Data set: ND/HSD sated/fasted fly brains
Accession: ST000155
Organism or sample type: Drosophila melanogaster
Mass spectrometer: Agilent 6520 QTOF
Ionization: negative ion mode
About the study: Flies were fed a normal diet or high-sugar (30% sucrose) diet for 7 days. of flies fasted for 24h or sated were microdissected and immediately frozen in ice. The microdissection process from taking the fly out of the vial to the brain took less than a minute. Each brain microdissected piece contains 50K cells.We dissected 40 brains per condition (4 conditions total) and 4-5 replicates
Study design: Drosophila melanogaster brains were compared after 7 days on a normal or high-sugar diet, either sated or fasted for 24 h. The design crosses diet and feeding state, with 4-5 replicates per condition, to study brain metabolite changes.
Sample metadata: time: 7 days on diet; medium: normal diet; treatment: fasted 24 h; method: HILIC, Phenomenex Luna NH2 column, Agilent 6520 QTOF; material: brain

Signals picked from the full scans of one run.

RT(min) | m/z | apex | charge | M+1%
27.11 | 577.819 | 2.9e3 | - | -
27.13 | 294.890 | 4.5e3 | - | -
27.13 | 517.851 | 3.5e3 | - | -
27.13 | 439.875 | 3.0e3 | - | -
27.13 | 430.834 | 2.7e3 | - | -
27.13 | 259.921 | 2.6e3 | - | -
27.13 | 441.872 | 2.3e3 | - | -
27.13 | 520.847 | 2.1e3 | - | -
27.16 | 518.849 | 6.8e3 | - | -
27.16 | 380.905 | 2.4e3 | 1 | 34
27.18 | 292.892 | 2.2e4 | - | -
27.18 | 314.027 | 2.0e4 | 2 | 39
27.18 | 397.865 | 8.4e3 | - | -
27.18 | 440.872 | 6.0e3 | - | -
27.18 | 352.858 | 5.5e3 | - | -
27.19 | 473.845 | 5.1e3 | - | -
27.21 | 455.835 | 2.0e3 | - | -
27.24 | 412.825 | 4.9e3 | - | -
27.26 | 210.925 | 4.1e3 | - | -
27.34 | 255.234 | 3.5e3 | 1 | 24
27.36 | 923.733 | 2.2e3 | 3 | 112
27.38 | 281.249 | 2.0e3 | - | -
27.39 | 395.868 | 6.2e3 | - | -
27.43 | 695.464 | 1.9e3 | 1 | 42
27.46 | 697.481 | 2.2e3 | 1 | 43
27.46 | 853.434 | 2.0e3 | 1 | 65
27.53 | 248.973 | 1.1e4 | 1 | 5
27.56 | 536.807 | 2.9e3 | - | -
27.58 | 283.264 | 2.0e3 | - | -
27.61 | 458.830 | 2.3e3 | 1 | 29
27.63 | 286.912 | 6.2e3 | - | -
27.63 | 552.818 | 2.8e3 | - | -
27.66 | 534.809 | 7.4e3 | - | -
27.68 | 474.842 | 2.1e4 | 1 | 36
27.71 | 288.910 | 3.4e3 | - | -
27.96 | 415.874 | 2.3e3 | - | -
28.21 | 274.881 | 2.9e3 | - | -
28.29 | 194.938 | 2.2e3 | - | -
28.46 | 415.871 | 2.0e3 | - | -
28.69 | 157.123 | 2.7e3 | - | -
28.96 | 208.070 | 1.9e3 | - | -
29.31 | 194.939 | 2.0e3 | - | -
29.59 | 194.939 | 2.0e3 | - | -
29.63 | 176.045 | 2.4e3 | - | -
31.19 | 248.975 | 2.7e3 | - | -
31.28 | 234.922 | 2.2e3 | - | -
31.56 | 288.909 | 2.0e3 | - | -
31.88 | 210.925 | 2.7e3 | - | -
32.03 | 312.906 | 2.0e3 | - | -
32.04 | 414.873 | 2.5e3 | - | -
32.38 | 156.946 | 2.0e3 | - | -
32.66 | 310.901 | 2.3e3 | 1 | 26
32.89 | 210.922 | 2.4e3 | - | -
33.69 | 534.808 | 2.2e3 | - | -
33.76 | 210.923 | 2.6e3 | - | -
33.78 | 155.947 | 2.1e3 | - | -
34.64 | 210.922 | 2.2e3 | - | -
35.73 | 210.925 | 2.8e3 | - | -
36.06 | 210.923 | 2.8e3 | 1 | 12
36.46 | 248.971 | 3.1e3 | - | -
